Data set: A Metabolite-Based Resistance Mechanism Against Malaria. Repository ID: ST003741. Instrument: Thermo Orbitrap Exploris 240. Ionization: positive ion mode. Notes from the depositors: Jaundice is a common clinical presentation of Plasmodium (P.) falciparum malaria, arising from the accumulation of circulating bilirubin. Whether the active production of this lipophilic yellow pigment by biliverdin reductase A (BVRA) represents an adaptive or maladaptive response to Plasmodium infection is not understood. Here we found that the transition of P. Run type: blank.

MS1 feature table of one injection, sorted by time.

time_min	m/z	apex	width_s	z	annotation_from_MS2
0.81	272.185	8.1e4	6	-
0.83	74.096	2.0e6	18	-
0.83	384.295	1.5e6	5	1
0.83	228.195	9.1e5	6	1	C13H26NO2+
0.83	80.049	4.3e5	7	-
0.83	214.180	3.9e5	5	1
0.83	367.268	3.4e5	5	1
0.83	182.154	3.0e5	4	-
0.83	324.238	1.8e5	5	-
0.83	82.065	1.7e5	6	-
0.83	259.238	1.1e5	3	-
0.83	227.127	1.0e5	6	-
0.84	309.227	2.6e6	4	1	C15H33O6+
0.84	326.253	9.4e5	4	1
0.84	249.169	4.4e5	4	-
0.84	244.190	4.2e5	5	-	C13H26NO3+
0.84	200.164	3.6e5	5	-	C11H22NO2+
0.84	226.180	3.3e5	5	-
0.84	354.284	2.2e5	4	-
0.84	207.159	2.2e5	4	-
0.84	231.159	1.9e5	4	-
0.84	266.196	1.5e5	3	-
0.84	244.154	1.1e5	5	-
0.84	331.209	9.7e4	5	-
0.84	242.175	9.0e4	4	-
0.84	245.222	8.5e4	3	-
0.84	370.279	8.0e4	6	-
0.84	115.075	7.6e4	6	-
0.86	98.096	4.1e6	6	1	C6H12N+
0.86	318.167	3.3e5	4	-
0.86	274.141	2.1e5	4	-
0.86	268.211	1.5e5	8	-
0.86	362.193	1.3e5	4	-
0.86	212.164	1.2e5	6	-	C12H22NO2+
0.86	356.264	9.5e4	5	-
0.86	228.159	8.6e4	6	-
0.87	251.185	6.7e6	4	1
0.87	296.243	6.8e5	4	1
0.87	273.167	4.2e5	4	-
0.87	186.149	2.7e5	4	-
0.87	295.211	1.9e5	4	-
0.87	312.238	1.1e5	7	-
0.87	116.107	1.0e5	10	-
0.87	230.175	9.7e4	5	-
0.87	289.141	9.6e4	4	-
0.87	340.249	8.2e4	3	-
0.89	214.253	9.1e5	4	1
0.89	172.133	4.4e5	6	-
0.89	284.170	3.0e5	5	-
0.89	198.149	2.3e5	5	-
0.89	216.159	1.5e5	5	-
0.89	342.248	1.1e5	4	-
0.89	467.301	8.6e4	6	-
0.90	314.217	1.8e6	4	-
0.90	298.186	9.5e5	4	-	C12H28NO7+
0.90	237.169	9.1e5	3	-
0.90	268.175	7.9e5	4	-
0.90	254.159	4.3e5	4	-
0.90	358.243	3.0e5	4	-
0.90	370.243	3.0e5	4	-
0.90	312.201	2.5e5	3	-
0.90	342.212	2.2e5	5	-	C14H32NO8+
0.90	298.222	1.4e5	3	-	C13H32NO6+
0.90	286.274	1.3e5	4	-
0.90	401.261	1.3e5	5	-
0.90	204.159	1.2e5	4	-
0.90	240.144	1.1e5	4	-
0.90	379.248	1.0e5	5	-
0.92	239.149	2.8e7	3	1
0.92	300.201	1.3e7	3	1
0.92	256.175	1.1e7	3	1	C10H22O6 [M+NH4]+
0.92	283.175	4.4e6	3	-
0.92	344.227	4.3e6	3	-
0.92	388.254	2.4e6	3	-
0.92	261.131	2.1e6	3	-
0.92	209.138	1.9e6	4	-
0.92	284.206	1.9e6	3	1
0.92	432.280	1.8e6	3	-
0.92	282.191	1.3e6	4	1
0.92	476.306	1.3e6	3	-
0.92	270.191	1.1e6	3	-
0.92	520.332	9.8e5	4	-	C22H46O12 [M+NH4]+
0.92	133.086	7.7e5	4	-	C6H13O3+
0.92	238.165	7.4e5	4	-
0.92	223.154	7.1e5	5	-
0.92	253.164	6.4e5	4	-
0.92	316.211	6.1e5	3	-
0.92	564.358	6.0e5	4	-
0.92	326.217	5.8e5	4	-
0.92	228.232	5.4e5	3	-
0.92	186.221	5.3e5	6	-
0.92	328.232	4.6e5	5	-
0.92	287.080	4.6e5	4	-
0.92	139.123	4.0e5	3	-
0.92	215.125	3.8e5	4	-
0.92	608.384	3.8e5	4	-
0.92	171.149	3.7e5	28	-	C9H18N2O [M+H]+
0.92	182.190	3.6e5	3	-
0.92	227.212	3.5e5	4	-
0.92	193.143	3.3e5	4	-
